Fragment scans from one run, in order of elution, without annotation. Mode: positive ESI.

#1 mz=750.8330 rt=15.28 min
<pre>
750.844[100%],
749.049[35%],
745.967[27%],
533.891[25%],
284.262[18%],
705.523[18%],
389.222[17%],
517.413[16%],
283.250[15%],
665.350[14%]
</pre>

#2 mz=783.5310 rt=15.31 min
<pre>
783.537[100%],
243.178[25%],
231.203[8%],
766.592[8%],
173.096[7%],
160.046[5%],
197.117[5%]
</pre>

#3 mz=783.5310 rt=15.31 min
<pre>
783.530[100%],
356.794[6%],
243.182[5%],
616.948[4%],
722.984[4%],
524.481[4%],
651.406[4%],
197.238[4%],
383.042[4%],
435.191[4%]
</pre>

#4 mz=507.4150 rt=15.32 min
<pre>
381.099[100%],
219.030[88%],
204.912[73%],
367.244[64%],
355.191[61%],
497.953[58%],
191.032[55%]
</pre>

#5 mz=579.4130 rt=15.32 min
<pre>
431.391[100%],
248.246[97%],
448.706[86%],
543.475[69%],
273.957[63%],
445.745[60%],
556.106[60%],
460.525[54%],
291.061[51%],
449.915[51%]
</pre>

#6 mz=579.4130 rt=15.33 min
<pre>
466.929[100%],
358.312[75%],
129.053[68%],
183.965[68%],
464.207[68%],
527.353[68%]
</pre>

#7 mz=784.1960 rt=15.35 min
<pre>
784.198[100%],
747.165[79%],
229.157[19%],
769.010[15%],
322.053[14%],
440.946[12%],
276.169[12%],
309.945[12%],
556.942[11%],
101.091[11%]
</pre>

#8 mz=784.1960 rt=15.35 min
<pre>
784.203[100%],
765.504[17%],
317.217[13%],
57.018[11%],
744.100[10%],
562.433[9%],
408.747[8%],
648.225[8%],
330.970[8%],
396.383[8%]
</pre>

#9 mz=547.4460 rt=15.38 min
<pre>
530.528[100%],
293.177[69%],
293.125[64%],
337.143[58%],
428.357[58%],
471.253[50%],
505.779[50%]
</pre>

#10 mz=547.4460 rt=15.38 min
<pre>
547.438[100%],
277.110[33%],
441.415[33%],
456.300[31%],
503.210[30%],
232.956[24%],
252.133[21%],
475.396[21%],
538.918[21%]
</pre>

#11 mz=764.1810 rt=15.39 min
<pre>
764.187[100%],
674.623[14%],
430.104[12%],
467.807[7%],
155.177[7%],
680.249[6%],
287.079[6%],
672.500[6%],
609.317[5%],
729.573[5%]
</pre>

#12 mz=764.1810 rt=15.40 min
<pre>
764.178[100%],
283.266[27%],
273.263[26%],
347.246[13%],
447.145[11%],
708.898[11%],
299.195[11%],
378.248[10%],
598.323[10%],
257.117[9%]
</pre>

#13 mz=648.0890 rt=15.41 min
<pre>
115.078[100%],
373.236[84%],
572.925[84%],
184.976[80%],
221.140[80%],
479.120[80%],
574.431[76%],
578.363[72%],
607.492[72%]
</pre>

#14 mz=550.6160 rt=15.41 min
<pre>
326.173[100%],
245.080[71%],
358.994[71%],
509.500[65%],
532.505[62%],
74.093[59%],
267.271[59%],
287.155[53%],
295.312[53%]
</pre>

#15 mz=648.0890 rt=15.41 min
<pre>
186.132[100%],
607.961[50%],
263.193[48%],
425.242[48%],
359.854[43%]
</pre>

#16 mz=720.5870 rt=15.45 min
<pre>
674.482[100%],
150.107[88%],
397.285[82%],
74.101[54%],
557.691[54%],
703.682[48%],
313.705[38%],
397.273[38%],
651.632[38%],
248.084[36%]
</pre>

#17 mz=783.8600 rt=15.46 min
<pre>
783.868[100%],
579.547[12%],
489.054[9%],
115.113[8%],
547.148[8%],
553.938[8%],
769.230[7%],
724.569[6%],
758.984[6%],
735.482[6%]
</pre>

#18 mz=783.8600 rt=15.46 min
<pre>
783.871[100%],
511.396[5%],
530.395[5%],
526.849[5%],
529.617[4%],
302.224[4%],
716.344[4%],
115.110[4%]
</pre>

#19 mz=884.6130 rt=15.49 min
<pre>
198.123[100%],
415.197[91%],
506.327[85%],
742.384[82%],
567.333[61%],
642.995[61%],
844.104[61%],
737.459[58%],
772.503[58%],
460.268[55%]
</pre>

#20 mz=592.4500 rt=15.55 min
<pre>
495.269[100%],
551.337[21%],
307.121[18%],
439.195[15%],
551.314[12%],
230.121[11%],
510.795[9%],
496.278[9%],
497.277[8%],
439.223[8%]
</pre>

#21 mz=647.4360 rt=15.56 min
<pre>
551.327[100%],
607.403[84%],
495.278[59%],
551.354[52%],
608.408[37%],
607.375[36%],
647.439[29%],
495.256[15%],
495.238[11%],
568.623[8%]
</pre>

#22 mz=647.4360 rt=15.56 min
<pre>
551.330[100%],
607.403[66%],
495.265[19%],
495.285[17%],
647.429[12%],
608.394[11%],
607.545[9%],
334.000[5%],
563.379[4%],
382.745[4%]
</pre>

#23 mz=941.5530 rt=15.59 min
<pre>
279.104[100%],
280.103[12%],
603.535[10%],
518.995[9%],
415.193[8%],
279.158[5%],
784.812[5%],
430.214[5%],
685.437[5%],
265.103[5%]
</pre>

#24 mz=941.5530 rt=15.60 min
<pre>
279.092[100%],
280.089[13%],
860.997[11%],
279.196[8%],
919.985[8%],
659.481[7%],
521.160[6%],
687.450[6%],
277.182[6%],
279.160[5%]
</pre>

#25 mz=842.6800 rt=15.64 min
<pre>
842.685[100%],
783.695[17%],
408.255[12%],
520.128[12%],
519.634[10%],
377.276[9%],
639.745[9%],
593.339[7%],
807.779[7%],
575.509[7%]
</pre>

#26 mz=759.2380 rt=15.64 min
<pre>
505.121[100%],
283.065[84%],
222.099[80%],
691.622[65%],
725.558[64%],
295.112[60%],
385.196[60%],
201.057[38%],
340.997[38%],
622.431[38%]
</pre>

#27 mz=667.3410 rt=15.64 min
<pre>
643.471[100%],
448.315[77%],
489.960[70%],
277.931[53%],
512.925[51%],
593.207[51%],
590.955[47%],
442.370[45%],
632.583[45%],
534.566[42%]
</pre>

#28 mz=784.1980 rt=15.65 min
<pre>
784.204[100%],
771.406[7%],
335.132[7%],
402.002[6%],
699.980[6%],
544.675[6%],
139.910[4%],
370.814[4%],
122.098[3%],
325.301[3%]
</pre>

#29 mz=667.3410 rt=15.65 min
<pre>
549.553[100%],
437.133[88%],
242.929[49%],
380.012[35%],
514.257[35%],
554.326[35%],
615.258[32%],
655.691[32%],
437.263[31%],
499.271[29%]
</pre>

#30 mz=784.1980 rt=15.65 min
<pre>
784.199[100%],
681.517[7%],
742.974[7%],
743.588[6%],
663.463[6%],
292.133[6%],
642.534[6%],
644.604[5%],
519.293[4%],
666.337[3%]
</pre>

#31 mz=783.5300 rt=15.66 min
<pre>
783.535[100%],
741.230[14%],
571.502[4%],
629.676[4%],
497.131[3%],
651.953[3%],
259.921[3%],
359.076[3%],
547.763[3%],
123.939[3%]
</pre>

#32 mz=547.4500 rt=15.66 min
<pre>
406.311[100%],
459.275[95%],
80.957[60%],
348.745[51%],
216.931[47%],
291.107[36%]
</pre>

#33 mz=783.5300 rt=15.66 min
<pre>
783.531[100%],
245.175[7%],
699.588[5%],
752.185[4%],
176.114[4%],
445.170[4%],
695.725[4%],
698.318[4%],
702.957[3%],
247.828[3%]
</pre>

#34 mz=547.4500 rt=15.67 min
<pre>
486.187[100%],
231.097[96%],
188.073[92%],
365.263[81%],
281.056[77%],
90.978[73%],
259.075[73%],
259.920[69%],
306.142[69%],
473.252[69%]
</pre>

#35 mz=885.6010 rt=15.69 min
<pre>
885.590[100%],
404.284[75%],
760.985[54%],
434.351[51%],
493.187[43%],
868.796[38%],
309.167[35%],
435.822[35%],
560.661[35%],
664.917[34%]
</pre>

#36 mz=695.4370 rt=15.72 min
<pre>
566.470[100%],
595.247[94%],
357.235[81%],
477.978[64%],
259.954[58%],
666.455[58%],
593.434[56%],
603.399[56%],
667.462[56%],
416.766[50%]
</pre>

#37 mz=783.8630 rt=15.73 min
<pre>
783.871[100%],
710.264[4%],
563.388[3%],
313.909[2%],
140.153[2%],
171.061[2%],
601.179[2%],
352.897[2%],
193.048[2%],
737.558[2%]
</pre>

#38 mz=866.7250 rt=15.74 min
<pre>
616.660[100%],
311.285[41%],
441.324[38%],
280.940[34%],
289.025[34%],
201.048[33%],
569.485[33%],
529.515[31%],
655.499[31%]
</pre>

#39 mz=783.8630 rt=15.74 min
<pre>
783.872[100%],
597.981[4%],
762.509[3%],
668.417[2%],
748.526[2%],
781.282[2%],
380.108[2%],
357.977[2%],
291.738[2%],
771.070[2%]
</pre>

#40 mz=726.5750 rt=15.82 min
<pre>
685.443[100%],
686.442[60%],
295.130[19%],
685.478[13%],
396.063[6%],
687.449[6%],
415.051[5%],
463.376[5%],
336.993[5%],
686.563[5%]
</pre>

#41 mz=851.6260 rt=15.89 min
<pre>
851.619[100%],
830.803[68%],
601.454[64%],
625.194[59%],
325.989[54%],
545.951[54%],
569.441[51%],
831.768[51%],
231.919[44%],
386.183[44%]
</pre>

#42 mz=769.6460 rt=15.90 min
<pre>
747.563[100%],
729.985[85%],
481.183[79%],
381.122[68%],
196.013[62%],
732.229[53%],
246.118[40%],
728.960[40%],
311.304[38%]
</pre>

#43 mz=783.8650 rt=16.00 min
<pre>
783.866[100%],
765.151[5%],
688.135[4%],
301.209[4%],
752.696[3%],
448.842[2%],
362.936[2%],
562.829[2%],
524.846[2%],
658.443[2%]
</pre>

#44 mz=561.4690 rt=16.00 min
<pre>
117.066[100%],
279.163[49%],
554.508[46%],
202.067[40%],
379.145[36%],
89.068[35%],
479.309[33%],
260.935[29%]
</pre>

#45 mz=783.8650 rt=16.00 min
<pre>
783.866[100%],
742.593[6%],
259.121[6%],
449.235[6%],
480.755[5%],
370.377[5%],
510.365[5%],
556.364[4%],
381.069[4%],
744.149[4%]
</pre>

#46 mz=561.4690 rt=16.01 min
<pre>
561.474[100%],
195.125[18%],
323.873[18%],
283.121[17%],
452.981[16%],
353.165[15%],
242.159[14%],
450.113[14%],
107.968[12%],
371.149[12%]
</pre>

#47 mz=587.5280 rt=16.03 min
<pre>
369.135[100%],
540.349[84%],
335.192[68%],
247.128[65%],
208.100[61%],
541.290[61%],
225.154[58%]
</pre>

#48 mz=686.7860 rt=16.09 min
<pre>
686.796[100%],
567.105[7%],
605.965[6%],
573.163[6%],
587.451[6%],
527.575[6%],
192.939[6%],
303.127[5%],
126.971[5%],
402.064[5%]
</pre>

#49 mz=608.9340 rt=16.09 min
<pre>
355.069[100%],
281.062[14%],
281.050[13%],
326.971[13%],
582.438[12%],
221.088[10%],
229.150[10%],
207.034[9%],
371.116[8%],
204.069[7%]
</pre>

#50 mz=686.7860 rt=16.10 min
<pre>
263.172[100%],
432.884[80%],
560.922[80%],
640.454[69%],
673.011[69%],
206.945[66%],
383.081[66%],
217.076[57%],
279.060[54%],
524.864[51%]
</pre>

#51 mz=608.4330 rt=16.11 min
<pre>
608.427[100%],
355.063[51%],
247.116[23%],
417.937[23%],
289.733[19%],
495.806[19%],
221.091[18%],
281.043[16%],
435.035[16%],
517.299[14%]
</pre>

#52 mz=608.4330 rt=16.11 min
<pre>
355.074[100%],
295.118[53%],
250.223[49%],
376.935[49%],
355.060[47%],
281.043[45%],
388.145[45%],
567.448[42%],
434.725[40%],
597.992[38%]
</pre>

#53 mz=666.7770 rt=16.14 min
<pre>
216.921[100%],
118.091[83%],
313.154[72%],
452.918[69%],
455.326[69%],
243.947[67%],
666.772[65%],
337.142[56%],
639.347[50%]
</pre>

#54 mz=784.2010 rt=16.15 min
<pre>
784.210[100%],
303.161[22%],
404.963[17%],
618.267[14%],
616.470[11%],
552.487[8%],
672.159[8%],
698.977[8%],
347.243[7%],
185.120[7%]
</pre>

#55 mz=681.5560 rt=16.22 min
<pre>
681.566[100%],
664.624[41%],
646.634[7%],
647.636[7%],
150.125[7%],
334.872[7%],
527.427[7%],
247.063[6%],
280.261[6%],
646.617[6%]
</pre>

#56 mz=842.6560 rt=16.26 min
<pre>
534.872[100%],
795.563[49%],
802.689[33%],
673.973[32%],
532.024[30%],
757.313[29%]
</pre>

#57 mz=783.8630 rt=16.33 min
<pre>
783.862[100%],
750.173[15%],
386.027[10%],
459.348[9%],
244.162[8%],
633.312[8%],
701.907[6%],
462.966[6%],
483.385[5%],
573.499[5%]
</pre>

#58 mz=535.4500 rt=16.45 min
<pre>
535.446[100%],
301.087[77%],
281.057[73%],
81.068[66%],
385.193[59%],
376.348[55%],
253.101[53%],
353.102[51%],
454.970[48%],
473.219[48%]
</pre>

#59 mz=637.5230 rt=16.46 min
<pre>
595.164[100%],
565.550[59%],
391.052[45%],
399.995[39%],
219.036[38%],
321.228[38%],
398.087[36%]
</pre>

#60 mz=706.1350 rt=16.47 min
<pre>
552.916[100%],
534.028[86%],
505.332[77%],
416.963[74%],
333.222[72%],
553.954[65%],
490.154[63%],
672.414[56%],
692.843[56%],
445.988[49%]
</pre>

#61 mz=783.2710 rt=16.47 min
<pre>
196.950[100%],
783.271[68%],
712.109[30%],
374.981[28%],
143.061[27%],
658.824[25%],
579.184[24%],
315.196[23%],
738.558[23%],
502.800[22%]
</pre>

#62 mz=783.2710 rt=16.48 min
<pre>
783.262[100%],
427.136[66%],
595.012[66%],
738.522[54%],
748.652[46%],
362.923[43%],
295.958[37%],
642.470[37%],
411.852[36%],
529.420[36%]
</pre>

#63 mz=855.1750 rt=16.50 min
<pre>
855.182[100%],
651.883[17%],
583.889[16%],
447.910[15%],
833.229[11%],
492.901[8%],
402.957[7%],
737.464[7%],
380.920[6%],
487.437[6%]
</pre>

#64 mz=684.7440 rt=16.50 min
<pre>
658.217[100%],
673.169[84%],
269.973[78%],
226.972[76%],
662.865[73%],
484.300[68%],
420.146[57%],
442.274[57%],
143.960[54%],
245.993[51%]
</pre>

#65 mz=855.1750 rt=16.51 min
<pre>
855.169[100%],
515.910[15%],
430.907[12%],
447.898[9%],
514.991[5%],
729.055[4%],
491.018[4%],
447.915[4%],
559.068[4%],
421.184[4%]
</pre>

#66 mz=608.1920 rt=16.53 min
<pre>
271.110[100%],
336.934[98%],
391.124[75%],
398.387[73%],
362.941[70%],
90.974[68%],
405.032[68%],
491.985[68%],
337.050[55%],
216.929[45%]
</pre>

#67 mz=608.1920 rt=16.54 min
<pre>
269.040[100%],
226.948[91%],
216.929[83%],
216.922[79%],
167.103[69%],
226.957[62%],
158.969[58%],
294.941[56%],
268.971[50%],
285.004[50%]
</pre>

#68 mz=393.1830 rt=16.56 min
<pre>
282.877[100%],
310.869[97%],
310.838[65%],
288.866[59%],
228.846[52%],
287.832[52%],
334.842[52%],
234.845[46%],
250.843[46%],
265.880[46%]
</pre>

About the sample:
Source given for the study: cover crops
Preparation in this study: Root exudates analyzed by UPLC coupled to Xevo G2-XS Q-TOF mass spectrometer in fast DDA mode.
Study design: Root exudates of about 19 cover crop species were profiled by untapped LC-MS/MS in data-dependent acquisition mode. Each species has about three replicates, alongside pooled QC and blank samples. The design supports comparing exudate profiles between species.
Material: root exudate
Dataset: CoverCrop RootExudates LCMS/MS DDA
Keywords: cover crops
Accession: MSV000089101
